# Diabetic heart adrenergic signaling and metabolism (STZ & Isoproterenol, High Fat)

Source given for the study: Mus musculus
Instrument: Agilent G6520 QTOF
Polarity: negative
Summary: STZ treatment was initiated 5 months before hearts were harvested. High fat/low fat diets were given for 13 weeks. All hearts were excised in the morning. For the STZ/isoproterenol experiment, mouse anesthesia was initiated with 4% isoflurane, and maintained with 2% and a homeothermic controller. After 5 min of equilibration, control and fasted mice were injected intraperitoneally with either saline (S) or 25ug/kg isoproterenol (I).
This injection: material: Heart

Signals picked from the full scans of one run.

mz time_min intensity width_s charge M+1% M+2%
492.528 25.08 9.9e2 14 2 54 -
750.135 25.08 9.8e2 16 - - -
344.040 25.08 9.3e2 11 - - -
505.522 25.08 7.6e2 11 - - -
841.086 25.08 7.3e2 11 - - -
210.999 25.09 1.2e3 15 - - -
393.545 25.09 9.9e2 8 - - -
501.528 25.09 7.9e2 11 - - -
352.915 25.09 7.8e2 15 - - -
435.036 25.09 7.6e2 9 - - -
530.030 25.09 7.1e2 13 - - -
412.826 25.11 1.8e3 46 - - -
541.504 25.11 1.6e3 14 - - -
176.980 25.11 8.3e2 10 - - -
481.533 25.11 8.1e2 13 - - -
1159.990 25.11 8.1e2 43 - - -
414.867 25.11 7.5e2 16 - - -
408.026 25.13 1.8e3 7 - - -
485.527 25.13 1.2e3 12 - - -
458.833 25.13 7.0e2 41 - - -
78.960 25.14 8.2e2 18 - - -
474.029 25.14 7.3e2 14 - - -
243.484 25.16 1.2e3 9 - - -
354.957 25.16 8.4e2 39 - - -
276.932 25.16 8.1e2 7 - - -
578.817 25.18 1.5e3 36 1 54 43
380.906 25.18 1.3e3 89 - - -
430.837 25.18 9.1e2 35 - - -
594.777 25.19 1.2e3 16 - - -
383.054 25.19 1.2e3 18 - - -
371.541 25.21 1.3e3 11 3 39 -
273.884 25.21 1.1e3 105 - - -
198.997 25.21 7.1e2 10 - - -
254.956 25.23 7.1e2 7 - - -
407.282 25.24 1.5e3 8 - - -
767.106 25.26 1.0e3 17 - - -
938.991 25.28 8.1e2 12 - - -
289.913 25.28 7.8e2 16 - - -
338.992 25.28 7.3e2 10 - - -
177.042 25.29 7.7e2 6 - - -
233.048 25.31 1.2e3 8 - - -
197.958 25.33 8.9e2 54 - - -
276.933 25.34 1.2e3 5 - - -
314.906 25.36 1.5e3 30 - - -
313.908 25.36 9.8e2 20 - - -
290.900 25.38 7.5e2 9 - - -
691.976 25.39 8.9e2 200 - - -
366.891 25.41 1.4e3 18 - - -
289.909 25.41 8.4e2 5 - - -
439.874 25.41 7.2e2 20 - - -
260.921 25.43 1.7e3 221 - - -
959.966 25.44 1.2e3 9 - - -
311.909 25.46 1.4e3 70 - - -
116.930 25.49 1.1e3 19 - - -
313.914 25.49 7.9e2 27 - - -
188.941 25.49 7.9e2 67 - - -
264.006 25.51 1.0e3 14 - - -
138.941 25.53 9.7e2 11 - - -
276.931 25.54 1.1e3 32 - - -
507.994 25.54 9.4e2 24 - - -
430.965 25.54 8.6e2 13 - - -
332.917 25.54 8.6e2 9 - - -
338.993 25.56 7.3e2 8 - - -
938.995 25.58 9.0e2 123 - - -
318.891 25.58 8.4e2 6 - - -
535.810 25.59 1.4e3 24 - - -
265.010 25.59 1.2e3 19 - - -
500.842 25.59 9.4e2 40 1 45 -
340.979 25.59 9.1e2 6 - - -
371.870 25.59 7.2e2 19 - - -
191.021 25.61 1.3e3 44 - - -
354.960 25.61 1.1e3 20 - - -
453.514 25.61 8.6e2 11 - - -
440.511 25.61 8.0e2 11 - - -
476.844 25.63 1.3e3 13 - - -
518.849 25.63 1.2e3 59 - - -
335.066 25.63 1.0e3 13 - - -
804.025 25.63 8.9e2 10 - - -
272.955 25.63 7.7e2 6 - - -
447.274 25.63 7.2e2 18 - - -
578.817 25.64 1.6e3 24 1 42 -
116.959 25.64 1.6e3 9 - - -
609.029 25.64 1.3e3 14 - - -
254.959 25.64 9.1e2 26 - - -
826.029 25.64 9.1e2 11 - - -
479.503 25.64 8.4e2 11 - - -
195.910 25.64 7.9e2 16 - - -
449.520 25.64 6.9e2 9 - - -
458.831 25.64 6.9e2 18 - - -
786.043 25.66 1.7e3 13 1 37 -
383.522 25.66 1.2e3 11 - - -
536.808 25.66 1.1e3 25 - - -
752.073 25.66 1.0e3 13 1 37 -
304.921 25.66 9.7e2 6 - - -
421.518 25.66 9.5e2 11 - - -
211.001 25.66 9.0e2 10 - - -
547.943 25.66 8.7e2 20 - - -
565.947 25.66 7.8e2 35 - - -
414.875 25.66 7.6e2 12 - - -
414.524 25.66 7.5e2 7 - - -
375.530 25.66 7.3e2 7 - - -
782.040 25.67 1.5e3 11 - - -
198.997 25.67 1.2e3 6 - - -
158.925 25.67 9.9e2 27 - - -
96.971 25.67 9.7e2 15 - - -
473.848 25.67 9.7e2 39 - - -
436.973 25.67 9.1e2 13 - - -
638.784 25.67 8.9e2 21 - - -
533.813 25.67 8.8e2 24 - - -
441.016 25.67 8.6e2 10 - - -
354.956 25.67 8.2e2 15 - - -
408.013 25.67 8.1e2 15 - - -
430.836 25.67 8.0e2 18 - - -
412.921 25.67 8.0e2 10 - - -
475.844 25.69 1.7e3 32 - - -
226.945 25.69 9.3e2 7 - - -
410.529 25.69 7.2e2 9 - - -
514.949 25.71 1.5e3 57 - - -
401.523 25.71 1.2e3 13 - - -
476.839 25.71 1.1e3 29 - - -
372.970 25.72 1.1e3 20 - - -
176.896 25.72 1.0e3 4 - - -
448.005 25.72 9.7e2 11 - - -
549.952 25.74 9.8e2 30 - - -
442.866 25.74 7.1e2 13 - - -
489.280 25.77 7.5e2 28 - - -
500.844 25.81 8.2e2 8 - - -
176.917 25.82 9.5e2 6 - - -
294.893 25.84 1.3e3 9 - - -
208.072 25.84 9.0e2 76 - - -
314.908 25.86 1.7e3 52 - - -
330.920 25.91 1.6e3 116 - - -
289.913 25.91 7.7e2 27 - - -
216.921 25.91 7.4e2 7 - - -
233.042 25.92 1.4e3 21 - - -
177.042 25.92 1.0e3 39 - - -
316.881 25.94 7.0e2 8 - - -
287.915 25.96 1.8e3 9 - - -
195.907 25.97 9.4e2 14 - - -
447.278 25.97 7.7e2 17 - - -
173.077 25.99 7.0e2 140 - - -
318.885 26.01 1.3e3 6 - - -
254.960 26.02 7.5e2 26 - - -
332.918 26.04 7.5e2 14 - - -
318.888 26.06 1.2e3 40 - - -
146.028 26.06 9.1e2 18 - - -
1040.036 26.06 8.5e2 58 - - -
380.905 26.07 1.1e3 77 - - -
216.916 26.07 8.3e2 9 - - -
290.902 26.09 9.9e2 32 - - -
325.019 26.09 8.2e2 21 - - -
264.006 26.09 7.9e2 15 - - -
177.038 26.09 7.2e2 10 - - -
440.874 26.12 1.7e3 85 1 45 66
439.878 26.12 1.1e3 70 - - -
116.930 26.12 9.6e2 14 - - -
514.950 26.14 9.7e2 16 - - -
332.918 26.14 7.5e2 20 - - -
230.918 26.16 1.2e3 82 - - -
518.853 26.16 1.0e3 13 - - -
476.838 26.17 7.3e2 7 - - -
500.838 26.19 1.0e3 27 - - -
442.019 26.21 1.2e3 25 - - -
138.940 26.21 9.4e2 45 - - -
358.882 26.21 8.8e2 37 - - -
275.108 26.22 1.3e3 52 - - -
398.863 26.22 1.3e3 18 - - -
313.909 26.22 1.1e3 49 - - -
289.913 26.22 9.1e2 12 - - -
174.059 26.24 1.3e3 160 - - -
441.878 26.26 7.2e2 17 - - -
293.894 26.30 1.3e3 19 - - -
116.931 26.34 9.0e2 6 - - -
259.923 26.35 1.6e3 52 - - -
253.022 26.35 8.1e2 58 - - -
365.892 26.35 7.9e2 25 - - -
316.885 26.35 7.5e2 11 - - -
209.068 26.37 7.6e2 18 - - -
318.153 26.37 7.4e2 6 - - -
366.890 26.39 1.7e3 25 - - -
294.893 26.39 1.2e3 16 - - -
235.926 26.39 7.9e2 17 - - -
283.266 26.40 7.9e2 33 - - -
959.966 26.40 6.9e2 10 - - -
486.251 26.42 1.3e3 10 - - -
474.277 26.42 1.2e3 6 - - -
404.228 26.42 1.0e3 11 - - -
430.247 26.42 8.1e2 13 - - -
566.299 26.42 7.4e2 10 - - -
477.274 26.44 1.5e3 27 - - -
574.314 26.44 1.3e3 16 - - -
502.274 26.44 1.3e3 8 - - -
527.279 26.44 1.3e3 16 - - -
530.295 26.44 1.2e3 7 - - -
499.274 26.44 9.6e2 9 - - -
606.329 26.44 9.5e2 5 - - -
519.280 26.44 8.3e2 9 - - -
463.271 26.45 1.8e3 16 - - -
529.285 26.45 1.4e3 10 - - -
448.267 26.45 1.4e3 12 - - -
